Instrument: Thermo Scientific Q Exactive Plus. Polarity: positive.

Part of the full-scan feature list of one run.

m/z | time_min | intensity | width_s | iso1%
158.9612 | 0.49 | 1.7e6 | 11 | -
118.0860 | 0.53 | 3.0e6 | 14 | -
146.1650 | 0.63 | 3.6e6 | 6 | -
210.1284 | 0.63 | 6.8e5 | 3 | -
95.0434 | 0.64 | 1.4e6 | 3 | -
86.1009 | 0.64 | 7.8e5 | 4 | -
92.0420 | 0.64 | 7.8e5 | 4 | -
94.5466 | 0.65 | 2.5e6 | 4 | -
228.6136 | 0.65 | 2.4e6 | 5 | -
142.0735 | 0.65 | 1.0e6 | 5 | -
156.0140 | 0.65 | 8.9e5 | 2 | -
126.5944 | 0.65 | 5.7e5 | 5 | -
215.1264 | 0.65 | 5.5e5 | 7 | -
187.0561 | 0.65 | 5.3e5 | 4 | -
95.5453 | 0.65 | 5.0e5 | 4 | -
142.5894 | 0.65 | 4.6e5 | 4 | -
144.1177 | 0.65 | 4.6e5 | 3 | -
200.9726 | 0.66 | 3.8e6 | 3 | -
92.5409 | 0.66 | 3.3e6 | 4 | -
221.1493 | 0.66 | 3.3e6 | 4 | -
124.0861 | 0.66 | 3.2e6 | 4 | -
102.0912 | 0.66 | 2.9e6 | 4 | -
101.0250 | 0.66 | 2.7e6 | 3 | -
139.5270 | 0.66 | 2.5e6 | 3 | -
124.0409 | 0.66 | 2.1e6 | 4 | -
104.1198 | 0.66 | 1.8e6 | 4 | -
105.0031 | 0.66 | 1.7e6 | 4 | -
251.1599 | 0.66 | 1.7e6 | 4 | -
141.0507 | 0.66 | 1.6e6 | 4 | -
118.0347 | 0.66 | 1.6e6 | 4 | -
423.9538 | 0.66 | 1.6e6 | 2 | -
268.9474 | 0.66 | 1.5e6 | 2 | -
115.0809 | 0.66 | 1.5e6 | 4 | -
286.9581 | 0.66 | 1.5e6 | 2 | -
182.9618 | 0.66 | 1.4e6 | 3 | -
205.1545 | 0.66 | 1.4e6 | 4 | -
309.9739 | 0.66 | 1.2e6 | 2 | -
84.0377 | 0.66 | 1.2e6 | 4 | -
149.5973 | 0.66 | 1.0e6 | 4 | -
260.0099 | 0.66 | 1.0e6 | 3 | -
172.0977 | 0.66 | 1.0e6 | 2 | -
167.0126 | 0.66 | 1.0e6 | 4 | -
283.0258 | 0.66 | 9.7e5 | 2 | -
326.1043 | 0.66 | 9.2e5 | 2 | -
143.9966 | 0.66 | 9.0e5 | 3 | -
284.1714 | 0.66 | 8.6e5 | 4 | -
425.9524 | 0.66 | 8.0e5 | 2 | -
201.1594 | 0.66 | 7.5e5 | 4 | -
81.5207 | 0.66 | 7.4e5 | 4 | -
218.1083 | 0.66 | 7.0e5 | 4 | -
372.0645 | 0.66 | 6.8e5 | 2 | -
145.7413 | 0.66 | 6.2e5 | 3 | -
142.0347 | 0.66 | 5.8e5 | 3 | -
124.5877 | 0.66 | 5.8e5 | 3 | -
285.0777 | 0.66 | 5.6e5 | 2 | -
124.0242 | 0.66 | 5.1e5 | 2 | -
199.1438 | 0.66 | 5.1e5 | 3 | -
373.0604 | 0.66 | 5.0e5 | 3 | -
273.2130 | 0.66 | 4.6e5 | 3 | -
120.0323 | 0.66 | 4.4e5 | 2 | -
109.5825 | 0.68 | 3.0e6 | 3 | -
160.1443 | 0.68 | 3.0e6 | 3 | -
90.5257 | 0.68 | 2.8e6 | 4 | -
98.0963 | 0.68 | 2.6e6 | 4 | -
92.0426 | 0.68 | 2.2e6 | 3 | -
140.1068 | 0.68 | 2.1e6 | 4 | -
217.1545 | 0.68 | 2.1e6 | 4 | -
161.1646 | 0.68 | 1.8e6 | 4 | -
159.1490 | 0.68 | 1.7e6 | 4 | -
200.1503 | 0.68 | 1.3e6 | 4 | -
149.9526 | 0.68 | 1.3e6 | 4 | -
182.1174 | 0.68 | 1.3e6 | 3 | -
101.0834 | 0.68 | 1.2e6 | 4 | -
145.1334 | 0.68 | 1.1e6 | 4 | -
99.5310 | 0.68 | 1.0e6 | 4 | -
157.1334 | 0.68 | 8.7e5 | 3 | -
85.0285 | 0.68 | 8.6e5 | 4 | -
100.5772 | 0.68 | 8.3e5 | 2 | -
80.0497 | 0.68 | 6.8e5 | 4 | -
100.5475 | 0.68 | 6.6e5 | 4 | -
213.6082 | 0.68 | 6.2e5 | 4 | -
250.6210 | 0.68 | 6.1e5 | 4 | -
190.9790 | 0.68 | 5.8e5 | 4 | -
228.1341 | 0.68 | 5.7e5 | 3 | -
129.5941 | 0.68 | 4.5e5 | 4 | -
144.1494 | 0.68 | 4.5e5 | 3 | -
367.2073 | 0.68 | 4.5e5 | 3 | -
236.1622 | 0.68 | 4.4e5 | 4 | -
129.5759 | 0.69 | 2.3e6 | 2 | -
196.6048 | 0.69 | 2.2e6 | 2 | -
204.1340 | 0.69 | 2.1e6 | 3 | -
174.1600 | 0.69 | 1.7e6 | 3 | -
116.5862 | 0.69 | 1.4e6 | 6 | -
143.1541 | 0.69 | 1.3e6 | 2 | -
187.5995 | 0.69 | 1.1e6 | 3 | -
138.5812 | 0.69 | 1.0e6 | 2 | -
133.5840 | 0.69 | 8.3e5 | 2 | -
91.0703 | 0.69 | 6.4e5 | 7 | -
113.1071 | 0.69 | 5.4e5 | 4 | -
148.1098 | 0.70 | 3.2e6 | 2 | -
218.1023 | 0.70 | 3.1e6 | 3 | -
217.6103 | 0.70 | 2.8e6 | 3 | -
318.1293 | 0.70 | 2.7e6 | 3 | -
191.1388 | 0.70 | 2.6e6 | 3 | -
262.1396 | 0.70 | 2.5e6 | 3 | -
351.1756 | 0.70 | 2.3e6 | 2 | -
276.1552 | 0.70 | 2.0e6 | 3 | -
173.1647 | 0.70 | 1.9e6 | 4 | -
163.1075 | 0.70 | 1.9e6 | 3 | -
174.1180 | 0.70 | 1.6e6 | 2 | -
248.1602 | 0.70 | 1.5e6 | 3 | -
82.0653 | 0.70 | 1.5e6 | 3 | -
453.2070 | 0.70 | 1.4e6 | 3 | -
112.0756 | 0.70 | 1.4e6 | 3 | -
236.1126 | 0.70 | 1.1e6 | 4 | -
218.1497 | 0.70 | 1.1e6 | 3 | -
167.0918 | 0.70 | 9.6e5 | 3 | -
123.0784 | 0.70 | 8.9e5 | 4 | -
261.1555 | 0.70 | 8.8e5 | 3 | -
158.1176 | 0.70 | 7.8e5 | 3 | -
347.2284 | 0.70 | 7.3e5 | 6 | -
298.1870 | 0.70 | 7.0e5 | 7 | -
410.2127 | 0.70 | 6.0e5 | 4 | -
131.0758 | 0.70 | 5.8e5 | 4 | -
273.1208 | 0.71 | 3.3e6 | 2 | -
155.0789 | 0.71 | 2.8e6 | 2 | -
171.0529 | 0.71 | 2.6e6 | 2 | -
168.0766 | 0.71 | 2.6e6 | 3 | -
263.1599 | 0.71 | 1.9e6 | 3 | -
170.0923 | 0.71 | 1.2e6 | 3 | -
224.1319 | 0.71 | 9.1e5 | 4 | -
157.0737 | 0.71 | 8.2e5 | 2 | -
227.1138 | 0.71 | 5.8e5 | 3 | -
184.1079 | 0.73 | 1.6e6 | 4 | -
156.5868 | 0.73 | 4.5e5 | 3 | -
122.0709 | 0.74 | 3.9e6 | 3 | -
181.1333 | 0.74 | 2.2e6 | 3 | -
152.0705 | 0.74 | 1.6e6 | 3 | -
243.0740 | 0.74 | 1.2e6 | 3 | -
84.9113 | 0.74 | 1.2e6 | 3 | -
260.1967 | 0.74 | 1.1e6 | 5 | -
145.0970 | 0.75 | 3.8e6 | 5 | -
209.1282 | 0.75 | 3.6e6 | 3 | -
289.1391 | 0.75 | 3.4e6 | 5 | -
99.5835 | 0.75 | 3.1e6 | 3 | -
180.0864 | 0.75 | 1.8e6 | 6 | -
389.1911 | 0.75 | 9.7e5 | 3 | -
328.1862 | 0.75 | 7.6e5 | 3 | -
223.0745 | 0.75 | 7.5e5 | 5 | -
212.0664 | 0.75 | 7.4e5 | 4 | -
132.0653 | 0.76 | 3.7e6 | 5 | -
363.1756 | 0.76 | 3.5e6 | 3 | -
333.1652 | 0.76 | 2.7e6 | 3 | -
229.1182 | 0.76 | 2.3e6 | 3 | -
308.1337 | 0.76 | 2.3e6 | 4 | -
150.0759 | 0.76 | 1.9e6 | 5 | -
232.1652 | 0.76 | 1.8e6 | 3 | -
224.1123 | 0.76 | 1.5e6 | 10 | -
467.1860 | 0.76 | 1.1e6 | 3 | -
169.0692 | 0.76 | 9.4e5 | 3 | -
337.1711 | 0.76 | 9.1e5 | 7 | -
195.6150 | 0.76 | 8.6e5 | 4 | -
382.1336 | 0.76 | 8.1e5 | 4 | -
326.1441 | 0.76 | 6.9e5 | 4 | -
367.1707 | 0.76 | 6.4e5 | 6 | -
324.1283 | 0.76 | 5.9e5 | 4 | -
485.1972 | 0.76 | 4.6e5 | 4 | -
186.0161 | 0.77 | 4.0e6 | 2 | -
114.0548 | 0.77 | 3.7e6 | 3 | -
112.0503 | 0.77 | 3.6e6 | 2 | -
230.1497 | 0.77 | 3.2e6 | 3 | -
277.1390 | 0.77 | 2.9e6 | 3 | -
86.0600 | 0.77 | 2.8e6 | 3 | -
263.1235 | 0.77 | 2.7e6 | 3 | -
335.1443 | 0.77 | 2.2e6 | 3 | -
136.5894 | 0.77 | 2.0e6 | 4 | -
310.1491 | 0.77 | 1.9e6 | 4 | -
113.5866 | 0.77 | 1.8e6 | 3 | -
90.0912 | 0.77 | 1.8e6 | 3 | -
347.1807 | 0.77 | 1.7e6 | 3 | -
98.0599 | 0.77 | 1.6e6 | 8 | -
191.0660 | 0.77 | 1.5e6 | 3 | -
90.0570 | 0.77 | 1.4e6 | 4 | -
179.1157 | 0.77 | 1.4e6 | 3 | -
105.0677 | 0.77 | 1.4e6 | 6 | -
194.1021 | 0.77 | 1.4e6 | 4 | -
329.1704 | 0.77 | 1.3e6 | 6 | -
238.0919 | 0.77 | 1.3e6 | 4 | -
160.0733 | 0.77 | 1.3e6 | 3 | -
387.1058 | 0.77 | 1.2e6 | 3 | -
114.0741 | 0.77 | 1.2e6 | 3 | -
208.1177 | 0.77 | 7.2e5 | 4 | -
306.1180 | 0.77 | 6.7e5 | 4 | -
391.1701 | 0.77 | 6.0e5 | 3 | -
268.1023 | 0.77 | 4.5e5 | 3 | -
187.1802 | 0.78 | 4.1e6 | 3 | -
381.0787 | 0.78 | 3.7e6 | 3 | -
178.0707 | 0.78 | 3.3e6 | 3 | -
259.1396 | 0.78 | 3.3e6 | 3 | -
232.1176 | 0.78 | 2.5e6 | 2 | -
334.1601 | 0.78 | 2.4e6 | 6 | -
160.0602 | 0.78 | 2.4e6 | 3 | -
149.0575 | 0.78 | 2.4e6 | 3 | -
85.0284 | 0.78 | 2.3e6 | 4 | -
206.1020 | 0.78 | 2.3e6 | 7 | -
309.1188 | 0.78 | 2.1e6 | 3 | -
492.1915 | 0.78 | 2.1e6 | 2 | -
248.1238 | 0.78 | 2.1e6 | 3 | -
252.1074 | 0.78 | 2.0e6 | 3 | -
101.0708 | 0.78 | 2.0e6 | 3 | -
204.0975 | 0.78 | 1.9e6 | 4 | -
209.6182 | 0.78 | 1.9e6 | 3 | -
434.2240 | 0.78 | 1.8e6 | 4 | -
438.1709 | 0.78 | 1.8e6 | 3 | -
365.1048 | 0.78 | 1.7e6 | 3 | -
301.1390 | 0.78 | 1.7e6 | 7 | -
367.1204 | 0.78 | 1.7e6 | 3 | -
157.0970 | 0.78 | 1.5e6 | 3 | -
301.1500 | 0.78 | 1.4e6 | 7 | -
240.0976 | 0.78 | 1.4e6 | 5 | -
250.0917 | 0.78 | 1.3e6 | 5 | -
462.1811 | 0.78 | 1.2e6 | 3 | -
270.1185 | 0.78 | 1.1e6 | 4 | -
234.1083 | 0.78 | 1.1e6 | 3 | -
331.1494 | 0.78 | 1.1e6 | 4 | -
208.0812 | 0.78 | 1.0e6 | 4 | -
291.1181 | 0.78 | 9.6e5 | 4 | -
232.0812 | 0.78 | 9.5e5 | 6 | -
188.0663 | 0.78 | 9.0e5 | 3 | -
233.1242 | 0.78 | 8.7e5 | 3 | -
345.1652 | 0.78 | 8.4e5 | 4 | -
375.1757 | 0.78 | 8.4e5 | 3 | -
266.1229 | 0.78 | 8.4e5 | 3 | -
391.1817 | 0.78 | 8.4e5 | 6 | -
432.1704 | 0.78 | 8.1e5 | 3 | -
261.1080 | 0.78 | 8.0e5 | 6 | -
317.1339 | 0.78 | 7.4e5 | 3 | -
258.1446 | 0.78 | 5.8e5 | 7 | -
309.1287 | 0.78 | 5.6e5 | 3 | -
333.1760 | 0.78 | 5.1e5 | 6 | -
233.1129 | 0.80 | 3.7e6 | 7 | -
127.0499 | 0.80 | 3.4e6 | 2 | -
146.0810 | 0.80 | 3.4e6 | 5 | -
235.0921 | 0.80 | 2.9e6 | 3 | -
88.0756 | 0.80 | 2.4e6 | 3 | -
221.1129 | 0.80 | 2.0e6 | 3 | -
239.1387 | 0.80 | 2.0e6 | 3 | -
262.1030 | 0.80 | 1.5e6 | 5 | -
112.9996 | 0.80 | 1.3e6 | 7 | -
145.0494 | 0.80 | 1.2e6 | 8 | -
199.6049 | 0.80 | 1.1e6 | 4 | -
360.1494 | 0.80 | 9.4e5 | 3 | -
220.0814 | 0.80 | 9.3e5 | 8 | -
290.1231 | 0.80 | 9.2e5 | 4 | -
308.1439 | 0.80 | 8.9e5 | 3 | -
343.1233 | 0.80 | 7.4e5 | 3 | -
292.1134 | 0.80 | 5.4e5 | 3 | -
279.1185 | 0.80 | 4.7e5 | 3 | -
241.1291 | 0.80 | 4.6e5 | 8 | -
292.1022 | 0.81 | 3.8e6 | 4 | -
531.2019 | 0.81 | 3.6e6 | 3 | -
98.9840 | 0.81 | 3.2e6 | 6 | -
369.0957 | 0.81 | 2.6e6 | 3 | -
87.0440 | 0.81 | 2.3e6 | 5 | -
192.0863 | 0.81 | 2.1e6 | 3 | -
280.1023 | 0.81 | 2.0e6 | 3 | -
366.1389 | 0.81 | 1.4e6 | 3 | -
202.0707 | 0.81 | 1.3e6 | 4 | -
202.1070 | 0.81 | 1.2e6 | 5 | -
241.1176 | 0.81 | 7.4e5 | 9 | -
271.1396 | 0.81 | 6.7e5 | 3 | -
168.0652 | 0.82 | 3.8e6 | 5 | -
126.0547 | 0.82 | 2.8e6 | 3 | -
143.0813 | 0.82 | 2.1e6 | 4 | -
96.0442 | 0.82 | 1.9e6 | 3 | -
263.0871 | 0.82 | 1.6e6 | 3 | -
127.0388 | 0.82 | 1.1e6 | 14 | -
200.0915 | 0.82 | 9.9e5 | 8 | -
255.1448 | 0.82 | 9.1e5 | 10 | -
100.0755 | 0.83 | 3.5e6 | 4 | -
112.0503 | 0.83 | 3.4e6 | 3 | -
307.1495 | 0.83 | 2.3e6 | 7 | -
244.0924 | 0.83 | 2.2e6 | 2 | -
256.0812 | 0.83 | 2.1e6 | 3 | -
257.1492 | 0.83 | 2.0e6 | 5 | -
160.0966 | 0.83 | 1.8e6 | 8 | -
287.1233 | 0.83 | 1.7e6 | 5 | -
196.0601 | 0.83 | 1.4e6 | 4 | -
97.0283 | 0.83 | 1.4e6 | 5 | -
259.1649 | 0.83 | 1.2e6 | 5 | -
234.0970 | 0.83 | 1.0e6 | 6 | -
381.1496 | 0.83 | 9.4e5 | 6 | -
259.0919 | 0.83 | 8.7e5 | 4 | -
216.0866 | 0.83 | 7.1e5 | 5 | -
115.0388 | 0.83 | 5.3e5 | 8 | -
408.1969 | 0.84 | 4.1e6 | 3 | -
91.0541 | 0.84 | 4.1e6 | 2 | -
379.1704 | 0.84 | 4.0e6 | 3 | -
250.1283 | 0.84 | 3.9e6 | 4 | -
261.1804 | 0.84 | 3.5e6 | 2 | -
255.1337 | 0.84 | 3.4e6 | 3 | -
290.1341 | 0.84 | 3.4e6 | 4 | -
216.0977 | 0.84 | 3.3e6 | 3 | -
231.1338 | 0.84 | 3.0e6 | 3 | -
212.1025 | 0.84 | 3.0e6 | 3 | -
318.1293 | 0.84 | 2.9e6 | 3 | -
262.1184 | 0.84 | 2.8e6 | 3 | -
375.2233 | 0.84 | 2.8e6 | 2 | -
254.0880 | 0.84 | 2.8e6 | 2 | -
158.0924 | 0.84 | 2.8e6 | 3 | -
218.1020 | 0.84 | 2.7e6 | 3 | -
274.1027 | 0.84 | 2.7e6 | 3 | -
216.2069 | 0.84 | 2.7e6 | 2 | -
275.1233 | 0.84 | 2.6e6 | 3 | -
351.1392 | 0.84 | 2.6e6 | 5 | -
220.1177 | 0.84 | 2.6e6 | 3 | -
235.1186 | 0.84 | 2.6e6 | 2 | -
286.1395 | 0.84 | 2.5e6 | 4 | -
367.1342 | 0.84 | 2.5e6 | 3 | -
495.1926 | 0.84 | 2.4e6 | 2 | -
199.1074 | 0.84 | 2.3e6 | 3 | -
95.0490 | 0.84 | 2.3e6 | 3 | -
188.0913 | 0.84 | 2.2e6 | 6 | -
264.1074 | 0.84 | 2.2e6 | 5 | -
315.1546 | 0.84 | 2.2e6 | 3 | -
226.1182 | 0.84 | 2.2e6 | 3 | -
246.1447 | 0.84 | 2.2e6 | 3 | -
184.0603 | 0.84 | 2.2e6 | 3 | -
188.1153 | 0.84 | 2.2e6 | 2 | -
258.1082 | 0.84 | 2.1e6 | 3 | -
175.1438 | 0.84 | 2.1e6 | 2 | -
267.1336 | 0.84 | 2.0e6 | 2 | -
321.1288 | 0.84 | 2.0e6 | 3 | -
247.1647 | 0.84 | 2.0e6 | 4 | -
223.1438 | 0.84 | 2.0e6 | 2 | -
497.1967 | 0.84 | 1.9e6 | 2 | -
288.1184 | 0.84 | 1.8e6 | 3 | -
395.1652 | 0.84 | 1.8e6 | 3 | -
152.0565 | 0.84 | 1.7e6 | 4 | -
275.1598 | 0.84 | 1.7e6 | 3 | -
158.0811 | 0.84 | 1.7e6 | 8 | -
280.1382 | 0.84 | 1.6e6 | 3 | -
201.0865 | 0.84 | 1.5e6 | 6 | -
190.0707 | 0.84 | 1.5e6 | 8 | -
185.0919 | 0.84 | 1.5e6 | 4 | -
269.0877 | 0.84 | 1.5e6 | 4 | -
272.1236 | 0.84 | 1.5e6 | 4 | -
162.1369 | 0.84 | 1.5e6 | 3 | -
107.0489 | 0.84 | 1.4e6 | 2 | -
201.1594 | 0.84 | 1.3e6 | 4 | -
278.1235 | 0.84 | 1.3e6 | 7 | -
216.1230 | 0.84 | 1.3e6 | 2 | -
262.0916 | 0.84 | 1.3e6 | 6 | -
316.1498 | 0.84 | 1.3e6 | 4 | -
407.1654 | 0.84 | 1.3e6 | 4 | -
228.1704 | 0.84 | 1.2e6 | 4 | -
349.1602 | 0.84 | 1.2e6 | 5 | -
234.1334 | 0.84 | 1.2e6 | 3 | -
269.1492 | 0.84 | 1.2e6 | 5 | -
257.1126 | 0.84 | 1.2e6 | 3 | -
172.0962 | 0.84 | 1.2e6 | 2 | -
242.1133 | 0.84 | 1.1e6 | 3 | -
97.4246 | 0.84 | 1.1e6 | 5 | -
297.1445 | 0.84 | 1.0e6 | 2 | -
194.0479 | 0.84 | 1.0e6 | 4 | -
201.1232 | 0.84 | 9.7e5 | 3 | -
210.0757 | 0.84 | 9.6e5 | 5 | -
270.0982 | 0.84 | 9.0e5 | 8 | -
365.1553 | 0.84 | 9.0e5 | 7 | -
238.1070 | 0.84 | 8.7e5 | 4 | -
263.1019 | 0.84 | 8.6e5 | 4 | -
81.0336 | 0.84 | 8.3e5 | 5 | -
300.1187 | 0.84 | 7.2e5 | 4 | -
276.1074 | 0.85 | 3.2e6 | 3 | -
381.1859 | 0.85 | 2.7e6 | 3 | -
321.2016 | 0.85 | 2.6e6 | 3 | -
169.0356 | 0.85 | 2.2e6 | 3 | -
304.1500 | 0.85 | 2.1e6 | 3 | -
157.0608 | 0.85 | 2.0e6 | 6 | -
171.1127 | 0.85 | 1.6e6 | 3 | -
303.1181 | 0.85 | 1.6e6 | 4 | -
271.1292 | 0.85 | 1.5e6 | 3 | -
232.1288 | 0.85 | 1.4e6 | 3 | -
284.1237 | 0.85 | 1.2e6 | 3 | -
262.1282 | 0.85 | 1.1e6 | 6 | -
99.0439 | 0.85 | 7.5e5 | 7 | -
272.1125 | 0.85 | 6.1e5 | 7 | -
480.2182 | 0.88 | 1.7e6 | 5 | -
366.2232 | 0.88 | 5.7e5 | 5 | -
134.0810 | 0.88 | 5.0e5 | 5 | -
170.0810 | 0.88 | 4.9e5 | 7 | -
294.1541 | 0.89 | 8.5e5 | 4 | -
391.7046 | 0.89 | 5.8e5 | 5 | -
160.0603 | 0.89 | 5.5e5 | 4 | -
335.1808 | 0.90 | 4.0e6 | 4 | 19
242.0423 | 0.90 | 3.9e6 | 9 | -
443.2017 | 0.90 | 2.5e6 | 5 | 19
353.1915 | 0.90 | 1.4e6 | 5 | -
268.1401 | 0.90 | 9.7e5 | 5 | -
423.1962 | 0.90 | 8.6e5 | 7 | -
